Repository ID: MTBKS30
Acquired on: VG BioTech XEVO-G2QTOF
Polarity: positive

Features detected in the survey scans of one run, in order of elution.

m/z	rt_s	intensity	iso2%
171.099	188	2.9e2	-
175.148	188	1.5e2	-
597.180	189	4.5e2	-
354.085	189	3.8e2	-
601.086	189	3.8e2	-
153.091	189	2.5e2	-
166.053	189	2.1e2	-
612.158	189	1.9e2	-
388.153	189	1.4e2	-
171.150	189	1.3e2	-
354.099	190	3.1e2	-
303.100	190	2.9e2	-
273.057	190	2.4e2	-
147.077	190	2.2e2	-
133.062	190	2.1e2	-
225.152	190	1.8e2	-
218.151	190	1.2e2	-
665.215	190	1.2e2	-
595.266	191	3.9e2	-
219.148	191	3.7e2	-
238.053	191	1.4e2	-
113.963	191	1.3e2	-
89.506	192	1.8e2	-
154.987	192	1.7e2	-
227.165	192	1.5e2	-
449.046	192	1.3e2	-
495.221	192	3.0e2	-
664.217	192	2.8e2	-
533.140	192	2.0e2	-
127.075	192	1.7e2	-
129.090	192	1.6e2	-
207.103	192	1.2e2	-
207.137	193	3.7e2	-
517.127	193	1.9e2	-
535.143	193	1.7e2	-
706.188	193	1.4e2	-
607.167	193	1.2e2	-
443.224	194	4.3e2	-
229.153	194	3.6e2	-
339.102	194	2.3e2	-
495.214	194	2.3e2	-
684.239	194	2.3e2	-
531.145	194	1.9e2	-
451.210	194	1.6e2	-
225.150	194	4.3e2	-
339.107	194	3.9e2	-
531.154	194	3.3e2	-
473.234	194	1.5e2	-
259.081	196	3.4e2	-
225.146	196	3.1e2	-
130.966	196	2.7e2	-
111.020	196	2.5e2	-
694.279	196	2.3e2	-
658.157	196	1.5e2	-
85.027	196	1.5e2	-
167.070	196	1.4e2	-
183.104	196	1.2e2	-
695.264	196	1.1e2	-
457.075	197	4.4e2	-
155.107	197	2.2e2	-
191.146	197	1.6e2	-
287.104	197	1.5e2	-
127.038	197	2.4e2	-
373.127	197	1.2e2	-
757.212	198	2.7e2	-
147.047	198	2.3e2	-
205.086	198	2.3e2	-
140.069	198	2.0e2	-
171.096	198	1.9e2	-
375.153	198	1.4e2	-
165.055	198	3.7e2	-
434.236	198	1.8e2	-
343.079	198	1.5e2	-
165.088	198	1.4e2	-
133.061	198	1.3e2	-
186.957	199	2.8e2	-
359.158	199	2.7e2	-
625.158	199	2.6e2	-
343.083	199	1.9e2	-
577.158	199	1.3e2	-
181.123	199	1.3e2	-
517.140	199	1.2e2	-
131.049	200	3.1e2	-
395.082	200	3.1e2	-
167.106	200	1.9e2	-
141.960	200	1.8e2	-
163.074	200	1.4e2	-
652.237	201	3.7e2	-
402.178	201	3.4e2	-
422.236	201	2.1e2	-
694.233	201	1.9e2	-
229.140	201	1.4e2	-
137.061	201	1.4e2	-
199.131	201	1.2e2	-
307.093	202	4.2e2	-
427.139	202	4.2e2	-
289.083	202	4.3e2	-
171.102	202	3.2e2	-
705.176	202	3.2e2	-
504.196	204	4.3e2	-
